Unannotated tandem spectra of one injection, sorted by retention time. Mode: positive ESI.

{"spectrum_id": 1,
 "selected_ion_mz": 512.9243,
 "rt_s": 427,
 "mzs": [133.083,188.101,221.137,243.149,285.285,317.707,414.762,417.045,417.243,504.355],
 "intensities": [44,53,50,53,43,32,67,32,44,100]}

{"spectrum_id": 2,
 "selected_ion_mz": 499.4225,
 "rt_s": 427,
 "mzs": [133.085,395.226,482.340,490.857,491.358,491.859,492.360,493.334,493.838,494.337],
 "intensities": [16,6,8,100,50,12,8,46,16,7]}

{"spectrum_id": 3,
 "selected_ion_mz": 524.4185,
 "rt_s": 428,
 "mzs": [133.086,417.246,512.868,513.368,513.875,515.349,521.383,521.886,522.387,522.894],
 "intensities": [31,30,63,81,26,88,83,100,38,38]}

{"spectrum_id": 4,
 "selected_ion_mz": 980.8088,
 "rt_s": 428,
 "mzs": [128.013,193.039,247.152,249.175,330.304,338.126,365.119,377.200,454.905,533.902],
 "intensities": [83,88,88,83,83,83,79,96,79,100]}

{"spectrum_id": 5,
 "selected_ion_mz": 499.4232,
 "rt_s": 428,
 "mzs": [133.086,177.109,395.219,490.859,491.361,491.857,492.362,493.336,493.840,494.337],
 "intensities": [15,11,10,100,59,20,15,69,31,23]}

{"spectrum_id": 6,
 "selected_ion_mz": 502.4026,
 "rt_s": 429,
 "mzs": [490.854,491.361,491.856,492.348,493.333,493.837,499.370,499.870,500.373,500.885],
 "intensities": [81,74,26,17,55,38,100,55,21,18]}

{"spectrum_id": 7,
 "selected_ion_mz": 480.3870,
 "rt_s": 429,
 "mzs": [373.211,468.847,469.344,469.847,470.346,471.323,471.825,472.323,477.355,477.859],
 "intensities": [18,48,58,33,13,100,82,13,38,40]}

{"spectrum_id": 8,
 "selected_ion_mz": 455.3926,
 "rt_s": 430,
 "mzs": [221.141,254.140,340.210,351.198,446.831,447.331,447.834,449.308,449.811,450.325],
 "intensities": [14,16,17,21,94,73,21,100,30,22]}

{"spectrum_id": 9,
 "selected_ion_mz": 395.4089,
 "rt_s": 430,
 "mzs": [91.053,105.070,107.087,115.051,133.104,145.104,159.118,173.129,221.215,313.300],
 "intensities": [64,59,61,58,86,100,95,67,58,52]}

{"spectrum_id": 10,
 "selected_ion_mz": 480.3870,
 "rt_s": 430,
 "mzs": [370.735,373.212,468.845,469.346,469.857,471.320,471.821,477.360,477.862,478.330],
 "intensities": [29,23,57,68,40,100,50,53,60,23]}

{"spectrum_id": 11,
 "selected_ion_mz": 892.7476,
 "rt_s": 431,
 "mzs": [117.090,195.208,231.138,309.196,473.883,748.444,857.723,875.617,876.638,877.629],
 "intensities": [26,24,24,32,31,24,24,100,57,27]}

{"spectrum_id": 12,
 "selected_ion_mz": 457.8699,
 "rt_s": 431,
 "mzs": [133.084,348.723,351.202,446.833,447.335,447.836,449.310,449.812,455.346,455.845],
 "intensities": [16,15,17,83,34,13,100,57,24,19]}

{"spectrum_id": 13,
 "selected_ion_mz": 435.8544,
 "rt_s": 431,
 "mzs": [133.086,177.113,276.153,326.713,329.187,424.818,425.316,427.296,427.799,433.332],
 "intensities": [13,14,11,14,20,35,32,100,29,16]}

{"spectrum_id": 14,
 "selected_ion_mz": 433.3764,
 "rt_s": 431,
 "mzs": [177.112,232.127,318.197,326.705,329.182,416.303,424.817,425.320,427.297,427.802],
 "intensities": [10,12,15,18,16,10,33,50,100,27]}

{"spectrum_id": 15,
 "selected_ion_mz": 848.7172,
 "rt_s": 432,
 "mzs": [133.085,177.112,221.140,223.152,249.046,285.280,329.307,809.001,831.601,832.608],
 "intensities": [36,27,33,13,15,17,14,15,100,29]}

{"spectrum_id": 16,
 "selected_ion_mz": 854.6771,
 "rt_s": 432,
 "mzs": [181.108,308.267,345.676,541.323,605.029,661.547,691.496,850.642,851.516,851.654],
 "intensities": [68,71,74,71,74,71,74,84,74,100]}

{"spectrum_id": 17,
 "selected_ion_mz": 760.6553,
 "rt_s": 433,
 "mzs": [133.088,221.138,329.307,353.225,397.247,547.335,743.550,744.553,745.557,757.463],
 "intensities": [14,12,24,10,10,12,100,57,21,11]}

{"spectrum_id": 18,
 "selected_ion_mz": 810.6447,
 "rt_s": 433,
 "mzs": [184.074,337.103,391.217,409.005,411.368,519.955,696.977,766.964,806.624,807.609],
 "intensities": [33,37,35,32,33,38,40,54,100,87]}

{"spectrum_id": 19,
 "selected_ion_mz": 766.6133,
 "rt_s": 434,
 "mzs": [177.114,286.957,352.239,365.132,449.305,450.297,745.558,747.439,762.589,763.592],
 "intensities": [49,40,37,36,39,36,35,35,100,87]}

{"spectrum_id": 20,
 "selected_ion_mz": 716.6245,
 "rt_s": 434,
 "mzs": [117.094,133.087,177.112,221.139,285.279,309.191,329.301,699.526,700.530,701.537],
 "intensities": [15,24,15,12,31,15,22,100,39,12]}

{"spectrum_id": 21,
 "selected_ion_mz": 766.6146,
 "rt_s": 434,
 "mzs": [121.096,199.088,283.268,425.292,449.304,450.311,538.294,730.904,762.574,763.599],
 "intensities": [48,44,48,48,52,66,50,48,100,64]}

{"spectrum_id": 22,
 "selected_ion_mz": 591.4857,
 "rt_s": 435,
 "mzs": [123.115,147.116,157.102,275.198,337.099,365.130,411.360,412.365,429.382,589.415],
 "intensities": [9,9,8,8,9,8,100,29,8,15]}

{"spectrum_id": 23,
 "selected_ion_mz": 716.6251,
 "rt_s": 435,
 "mzs": [133.086,177.113,221.139,285.278,309.192,329.305,503.306,699.523,700.528,702.535],
 "intensities": [27,19,17,17,15,18,13,100,41,10]}

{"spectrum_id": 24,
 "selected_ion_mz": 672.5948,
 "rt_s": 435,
 "mzs": [117.092,133.085,163.079,177.112,285.278,329.307,459.279,611.469,655.497,656.497],
 "intensities": [8,11,7,10,9,10,7,8,100,28]}

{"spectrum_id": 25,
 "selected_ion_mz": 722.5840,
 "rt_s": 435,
 "mzs": [145.088,177.114,227.148,253.038,381.107,405.354,640.143,702.548,718.556,719.564],
 "intensities": [45,62,35,36,36,39,39,41,96,100]}

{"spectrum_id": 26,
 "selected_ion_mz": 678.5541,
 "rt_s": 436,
 "mzs": [337.104,338.107,365.136,366.139],
 "intensities": [38,10,100,22]}

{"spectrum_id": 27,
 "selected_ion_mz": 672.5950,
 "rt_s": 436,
 "mzs": [133.085,177.113,221.140,265.161,285.275,329.302,459.281,567.441,655.499,656.503],
 "intensities": [24,21,21,7,15,15,28,7,100,53]}

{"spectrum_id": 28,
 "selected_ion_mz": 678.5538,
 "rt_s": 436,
 "mzs": [337.105,338.107,339.103,365.136,366.140,367.143],
 "intensities": [52,5,4,100,29,6]}

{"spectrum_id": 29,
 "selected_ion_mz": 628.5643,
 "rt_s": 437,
 "mzs": [133.086,177.110,221.138,265.164,285.279,329.303,415.253,611.472,612.473,613.474],
 "intensities": [22,15,8,11,11,12,16,100,32,8]}

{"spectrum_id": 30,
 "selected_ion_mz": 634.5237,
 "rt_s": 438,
 "mzs": [194.018,250.294,276.906,294.916,322.170,325.211,614.480,631.115,631.517,632.490],
 "intensities": [27,27,26,42,26,29,32,27,100,27]}

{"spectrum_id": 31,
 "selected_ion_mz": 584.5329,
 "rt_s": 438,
 "mzs": [133.084,177.111,221.139,265.164,285.282,309.190,329.301,330.306,567.446,568.444],
 "intensities": [16,11,13,13,13,10,9,8,100,32]}

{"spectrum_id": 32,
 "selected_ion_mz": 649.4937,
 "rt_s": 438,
 "mzs": [337.104,338.107,338.151],
 "intensities": [100,26,4]}

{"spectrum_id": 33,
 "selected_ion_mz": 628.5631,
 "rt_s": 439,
 "mzs": [133.086,177.113,221.139,309.196,329.297,415.252,479.411,567.443,611.474,612.476],
 "intensities": [32,16,16,12,30,26,12,23,100,39]}

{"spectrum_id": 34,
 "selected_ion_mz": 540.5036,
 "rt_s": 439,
 "mzs": [133.086,177.109,197.225,221.138,285.279,327.202,435.366,523.420,524.424,525.422],
 "intensities": [11,14,9,8,16,24,10,100,27,7]}

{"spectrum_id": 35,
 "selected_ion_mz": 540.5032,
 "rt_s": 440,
 "mzs": [133.086,177.112,265.162,285.278,327.203,328.204,329.304,523.420,524.424,525.427],
 "intensities": [16,13,5,11,22,5,13,100,42,10]}

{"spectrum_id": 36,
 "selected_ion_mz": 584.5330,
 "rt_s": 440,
 "mzs": [133.084,177.115,221.134,265.161,285.282,371.227,523.424,567.444,568.453,569.442],
 "intensities": [17,11,12,15,14,19,13,100,50,20]}

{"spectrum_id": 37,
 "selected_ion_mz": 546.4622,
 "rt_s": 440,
 "mzs": [107.086,131.095,185.116,269.045,271.191,287.189,337.102,469.944,516.388,526.423],
 "intensities": [49,53,53,43,47,43,100,53,47,65]}

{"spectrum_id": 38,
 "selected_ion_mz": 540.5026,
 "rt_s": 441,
 "mzs": [133.085,177.111,221.136,241.255,285.279,327.201,329.306,523.419,524.421,525.426],
 "intensities": [18,15,7,6,10,17,9,100,25,13]}

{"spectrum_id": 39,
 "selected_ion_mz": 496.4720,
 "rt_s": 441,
 "mzs": [133.084,177.112,221.138,283.176,285.277,329.305,479.394,480.398,481.399],
 "intensities": [9,14,4,23,11,6,100,27,8]}

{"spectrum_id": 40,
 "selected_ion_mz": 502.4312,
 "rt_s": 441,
 "mzs": [107.964,173.097,285.191,372.945,442.539,451.311,452.410,471.540,500.372,500.736],
 "intensities": [100,76,72,72,79,93,90,86,76,79]}

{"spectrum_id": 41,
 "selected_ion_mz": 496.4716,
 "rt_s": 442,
 "mzs": [133.086,177.111,197.224,283.174,284.181,285.278,329.304,479.394,480.397,481.398],
 "intensities": [15,10,4,29,5,10,11,100,30,5]}

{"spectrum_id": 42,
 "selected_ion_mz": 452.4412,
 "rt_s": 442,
 "mzs": [133.086,141.159,177.112,221.136,239.149,285.279,329.305,435.369,436.369,437.377],
 "intensities": [18,4,10,6,41,8,6,100,27,7]}

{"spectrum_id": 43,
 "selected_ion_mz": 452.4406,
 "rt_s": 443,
 "mzs": [133.086,177.111,197.226,221.140,239.149,285.279,329.306,435.368,436.369,437.373],
 "intensities": [22,12,6,8,30,7,7,100,36,8]}

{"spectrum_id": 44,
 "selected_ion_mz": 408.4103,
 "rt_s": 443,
 "mzs": [133.085,177.110,195.122,196.126,241.248,285.276,286.282,391.341,392.345,393.346],
 "intensities": [25,7,37,5,4,10,4,100,30,6]}

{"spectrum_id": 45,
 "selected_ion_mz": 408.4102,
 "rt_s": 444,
 "mzs": [89.060,133.087,151.095,177.112,195.122,286.281,347.319,365.136,391.341,392.340],
 "intensities": [8,8,8,13,38,11,11,13,100,23]}

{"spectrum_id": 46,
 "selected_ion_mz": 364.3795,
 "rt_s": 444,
 "mzs": [133.087,141.071,151.097,152.096,243.100,285.278,310.817,325.186,347.317,348.319],
 "intensities": [21,9,100,16,26,12,10,9,58,20]}

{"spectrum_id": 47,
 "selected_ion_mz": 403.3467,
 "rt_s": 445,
 "mzs": [101.063,157.085,171.138,172.142,259.236,337.110,361.263,401.317],
 "intensities": [11,5,100,13,5,5,4,4]}

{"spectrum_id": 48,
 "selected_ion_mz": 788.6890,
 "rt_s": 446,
 "mzs": [101.099,115.113,173.162,231.192,330.275,387.244,405.324,617.292,772.587,784.512],
 "intensities": [77,66,100,94,63,63,66,66,86,69]}

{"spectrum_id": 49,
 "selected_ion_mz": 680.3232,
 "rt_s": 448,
 "mzs": [337.106,338.108,339.114,365.136,366.139,367.143],
 "intensities": [74,14,5,100,28,9]}

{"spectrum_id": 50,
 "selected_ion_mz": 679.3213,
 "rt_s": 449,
 "mzs": [337.105,338.109,365.136,366.139,367.141],
 "intensities": [50,6,100,24,4]}

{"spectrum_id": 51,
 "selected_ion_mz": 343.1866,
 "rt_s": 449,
 "mzs": [105.033,106.033,139.078,141.119,163.075,164.082,297.030,305.102,341.207,341.259],
 "intensities": [31,5,5,5,100,30,6,5,5,6]}

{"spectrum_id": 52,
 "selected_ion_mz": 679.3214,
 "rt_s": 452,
 "mzs": [337.104,338.107,365.136,366.139],
 "intensities": [59,8,100,21]}

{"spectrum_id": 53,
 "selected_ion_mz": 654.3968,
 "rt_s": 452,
 "mzs": [141.085,227.046,337.023,337.104,338.108,339.111,387.318,634.722,637.299,638.319],
 "intensities": [5,5,10,100,39,5,5,6,18,11]}

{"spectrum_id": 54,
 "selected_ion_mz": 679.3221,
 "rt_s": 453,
 "mzs": [337.106,338.106,339.113,365.135,366.140],
 "intensities": [56,10,5,100,26]}

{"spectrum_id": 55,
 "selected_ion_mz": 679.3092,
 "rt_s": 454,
 "mzs": [337.105,338.107,365.136,366.138],
 "intensities": [52,7,100,28]}

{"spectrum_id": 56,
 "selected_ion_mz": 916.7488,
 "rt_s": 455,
 "mzs": [132.996,309.282,310.281,337.103,433.947,454.935,565.966,677.976,678.979,789.992],
 "intensities": [27,100,41,28,42,40,62,74,27,85]}

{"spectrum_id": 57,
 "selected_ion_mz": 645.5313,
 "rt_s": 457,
 "mzs": [131.070,133.088,149.056,365.138,366.143,387.287,626.504,638.447,642.518,643.515],
 "intensities": [94,94,73,62,77,65,67,62,92,100]}

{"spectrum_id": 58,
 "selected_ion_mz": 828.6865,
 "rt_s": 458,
 "mzs": [173.153,189.117,231.190,231.919,284.910,309.279,310.285,811.575,812.583,824.918],
 "intensities": [18,12,23,14,12,100,33,29,23,13]}

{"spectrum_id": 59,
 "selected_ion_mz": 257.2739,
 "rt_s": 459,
 "mzs": [97.104,103.075,112.085,139.111,145.121,157.122,159.136,163.075,173.158,187.170],
 "intensities": [38,100,39,48,41,42,52,94,52,42]}

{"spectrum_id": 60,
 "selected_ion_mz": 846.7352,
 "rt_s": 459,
 "mzs": [117.090,173.153,174.154,231.196,289.237,313.203,314.209,331.220,359.244,551.429],
 "intensities": [100,72,70,88,64,94,56,68,54,78]}

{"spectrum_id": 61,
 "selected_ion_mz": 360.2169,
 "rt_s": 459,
 "mzs": [105.033,163.076,164.081],
 "intensities": [36,100,14]}

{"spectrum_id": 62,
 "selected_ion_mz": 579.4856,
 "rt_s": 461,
 "mzs": [133.090,141.118,337.105,338.117,363.795,553.426,570.911,571.414,573.397,577.388],
 "intensities": [36,29,32,31,34,32,100,91,31,41]}

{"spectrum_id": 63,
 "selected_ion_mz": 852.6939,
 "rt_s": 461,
 "mzs": [173.157,201.054,319.116,321.100,326.930,328.172,509.344,532.075,601.293,848.661],
 "intensities": [59,54,65,68,54,65,100,59,59,84]}

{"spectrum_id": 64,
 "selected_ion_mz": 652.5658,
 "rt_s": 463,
 "mzs": [309.277,337.105,338.111,339.115,620.894,635.478,636.472],
 "intensities": [24,100,41,7,4,11,5]}

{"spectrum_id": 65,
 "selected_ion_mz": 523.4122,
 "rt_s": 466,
 "mzs": [224.206,301.265,309.272,403.710,405.786,460.297,484.122,509.374,521.346,521.407],
 "intensities": [34,44,42,34,39,34,35,34,100,37]}

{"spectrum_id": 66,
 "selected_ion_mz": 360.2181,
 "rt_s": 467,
 "mzs": [105.034,163.076,164.079],
 "intensities": [22,100,14]}

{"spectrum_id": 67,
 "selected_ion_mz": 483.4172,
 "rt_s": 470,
 "mzs": [125.097,141.113,171.103,189.110,227.128,239.152,239.235,240.151,267.164,468.366],
 "intensities": [39,100,70,36,53,33,28,34,26,28]}

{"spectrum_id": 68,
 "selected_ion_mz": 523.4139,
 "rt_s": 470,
 "mzs": [175.114,283.181,315.279,333.285,337.114,338.104,365.122,479.390,485.369,521.350],
 "intensities": [26,29,38,25,23,30,33,34,26,100]}

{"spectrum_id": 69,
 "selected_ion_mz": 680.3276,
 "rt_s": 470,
 "mzs": [337.105,338.109,365.135,366.138],
 "intensities": [58,14,100,20]}

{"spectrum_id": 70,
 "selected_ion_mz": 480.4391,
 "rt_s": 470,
 "mzs": [109.102,125.093,133.080,177.114,199.125,227.130,239.147,285.279,435.367,436.369],
 "intensities": [92,48,46,92,62,62,86,86,100,70]}

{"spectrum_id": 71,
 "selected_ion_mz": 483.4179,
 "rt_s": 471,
 "mzs": [141.113,198.236,227.126,228.131,239.145,239.240,435.364,436.363,481.366,481.409],
 "intensities": [76,35,100,41,39,66,72,46,43,43]}

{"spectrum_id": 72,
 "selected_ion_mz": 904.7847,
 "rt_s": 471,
 "mzs": [173.154,199.139,209.120,231.194,233.132,242.152,366.150,621.142,887.670,901.556],
 "intensities": [100,67,70,73,67,67,73,70,73,76]}

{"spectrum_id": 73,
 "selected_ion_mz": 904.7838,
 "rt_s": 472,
 "mzs": [115.112,124.080,139.076,164.930,173.151,226.768,233.166,347.285,887.658,901.487],
 "intensities": [62,45,44,44,100,53,49,44,89,56]}

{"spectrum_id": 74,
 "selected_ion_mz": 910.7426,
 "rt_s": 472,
 "mzs": [289.246,337.099,386.278,736.915,906.694,906.765,907.638,907.717,908.430,908.819],
 "intensities": [85,70,85,70,89,48,63,100,70,78]}

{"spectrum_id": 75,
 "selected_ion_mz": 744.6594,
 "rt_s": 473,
 "mzs": [133.087,177.112,215.113,256.729,337.107,503.306,600.422,727.557,728.557,729.549],
 "intensities": [43,46,29,29,56,57,36,100,62,32]}

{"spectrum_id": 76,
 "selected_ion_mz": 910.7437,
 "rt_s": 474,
 "mzs": [129.980,173.223,257.010,265.137,321.928,368.143,482.824,557.358,906.711,908.721],
 "intensities": [77,70,80,87,93,73,77,73,80,100]}

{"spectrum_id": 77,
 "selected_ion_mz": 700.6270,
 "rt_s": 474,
 "mzs": [133.085,163.075,177.112,265.165,266.174,269.280,459.276,683.529,684.541,685.528],
 "intensities": [56,69,58,65,30,48,33,100,39,31]}

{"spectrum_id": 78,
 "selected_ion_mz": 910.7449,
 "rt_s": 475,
 "mzs": [175.156,215.067,447.295,465.379,551.277,613.426,706.541,869.509,873.353,906.694],
 "intensities": [36,40,33,41,33,34,34,34,33,100]}

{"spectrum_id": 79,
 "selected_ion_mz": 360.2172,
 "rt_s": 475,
 "mzs": [105.033,106.035,163.075,164.079],
 "intensities": [43,7,100,13]}

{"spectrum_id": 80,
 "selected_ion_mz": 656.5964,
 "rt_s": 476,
 "mzs": [117.088,177.112,309.187,313.313,338.108,357.337,365.131,639.503,640.510,641.512],
 "intensities": [14,13,14,15,17,23,16,100,35,24]}

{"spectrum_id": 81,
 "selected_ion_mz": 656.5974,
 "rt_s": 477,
 "mzs": [133.088,177.108,313.313,327.200,338.109,339.105,383.263,639.502,640.516,654.469],
 "intensities": [20,14,21,14,17,25,13,100,37,22]}

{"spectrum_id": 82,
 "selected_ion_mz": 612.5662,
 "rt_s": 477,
 "mzs": [109.106,133.085,309.188,313.309,365.137,372.225,507.428,595.478,596.480,597.479],
 "intensities": [13,19,13,16,18,19,14,100,30,19]}

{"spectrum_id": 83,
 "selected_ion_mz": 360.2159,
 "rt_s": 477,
 "mzs": [105.033,163.075,164.079],
 "intensities": [34,100,17]}

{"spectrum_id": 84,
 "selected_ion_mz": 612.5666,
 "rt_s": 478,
 "mzs": [133.085,177.111,221.138,265.158,313.313,357.331,371.226,507.426,595.476,596.482],
 "intensities": [20,19,12,14,16,22,25,10,100,35]}

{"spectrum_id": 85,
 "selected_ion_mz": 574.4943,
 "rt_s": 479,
 "mzs": [136.096,181.122,213.074,261.104,337.107,338.106,365.122,527.997,571.933,572.365],
 "intensities": [16,15,16,29,100,36,43,18,16,19]}

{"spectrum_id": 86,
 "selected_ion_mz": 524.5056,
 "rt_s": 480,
 "mzs": [133.087,177.112,221.139,283.175,313.312,314.314,357.336,507.425,508.429,509.431],
 "intensities": [11,15,6,15,9,6,5,100,43,10]}

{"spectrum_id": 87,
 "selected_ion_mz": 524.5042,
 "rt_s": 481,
 "mzs": [133.087,177.111,221.137,283.174,313.310,357.339,507.427,508.432,509.436,522.598],
 "intensities": [26,21,10,61,22,22,100,43,13,14]}

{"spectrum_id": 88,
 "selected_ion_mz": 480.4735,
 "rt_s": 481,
 "mzs": [133.086,177.112,225.260,239.150,269.286,313.309,357.333,419.379,463.399,464.401],
 "intensities": [8,7,5,36,9,13,6,8,100,25]}

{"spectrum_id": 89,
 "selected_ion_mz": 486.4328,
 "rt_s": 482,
 "mzs": [123.081,141.113,172.136,173.157,181.124,208.930,236.869,401.266,425.747,435.031],
 "intensities": [43,100,45,47,39,43,45,39,51,39]}

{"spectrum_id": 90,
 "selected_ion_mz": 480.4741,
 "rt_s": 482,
 "mzs": [133.087,141.115,151.095,177.111,195.123,221.138,239.148,313.310,463.399,464.400],
 "intensities": [17,9,7,16,7,15,29,10,100,25]}

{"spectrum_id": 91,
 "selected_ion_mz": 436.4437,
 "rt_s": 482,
 "mzs": [133.085,141.093,177.114,195.123,313.311,357.339,399.094,419.372,420.376,421.387],
 "intensities": [28,5,9,36,6,11,6,100,25,7]}

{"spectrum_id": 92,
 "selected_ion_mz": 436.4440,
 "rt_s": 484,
 "mzs": [107.074,133.085,155.177,195.121,196.124,253.174,313.312,357.335,419.373,420.377],
 "intensities": [6,18,7,34,17,7,11,7,100,31]}

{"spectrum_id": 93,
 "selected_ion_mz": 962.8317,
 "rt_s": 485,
 "mzs": [115.113,173.153,231.193,232.202,276.946,289.239,312.221,337.099,347.286,945.716],
 "intensities": [50,100,48,61,46,70,44,63,65,48]}

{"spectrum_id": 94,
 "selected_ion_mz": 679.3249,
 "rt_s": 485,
 "mzs": [337.105,338.107,365.137,366.139],
 "intensities": [66,16,100,20]}

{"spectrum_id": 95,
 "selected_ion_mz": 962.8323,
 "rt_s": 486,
 "mzs": [115.114,117.090,119.932,173.153,227.139,231.195,249.209,945.713,946.718,959.646],
 "intensities": [37,27,21,100,22,90,21,26,25,22]}

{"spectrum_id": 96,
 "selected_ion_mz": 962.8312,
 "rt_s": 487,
 "mzs": [115.110,117.092,173.126,173.153,231.194,232.196,233.211,234.177,347.276,945.718],
 "intensities": [40,38,22,100,34,32,21,23,45,23]}

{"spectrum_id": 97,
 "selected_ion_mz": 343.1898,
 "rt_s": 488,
 "mzs": [105.034,106.041,163.075,164.078,233.041,240.237,305.109,315.899,321.674,341.203],
 "intensities": [37,10,100,27,6,6,7,6,7,6]}

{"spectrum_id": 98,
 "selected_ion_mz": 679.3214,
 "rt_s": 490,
 "mzs": [337.105,338.108,365.137,366.139,367.140],
 "intensities": [60,13,100,29,4]}

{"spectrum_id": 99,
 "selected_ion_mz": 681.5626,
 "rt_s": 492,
 "mzs": [337.105,338.108,365.136,366.139,367.145],
 "intensities": [47,12,100,32,7]}

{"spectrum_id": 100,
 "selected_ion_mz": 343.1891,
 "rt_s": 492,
 "mzs": [95.012,105.034,106.037,134.941,163.075,164.077],
 "intensities": [5,42,5,5,100,12]}

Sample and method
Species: Homo sapiens
Mass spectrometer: maXis
Study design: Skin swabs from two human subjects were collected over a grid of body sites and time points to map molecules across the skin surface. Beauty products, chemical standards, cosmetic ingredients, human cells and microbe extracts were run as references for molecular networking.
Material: skin swab
Study: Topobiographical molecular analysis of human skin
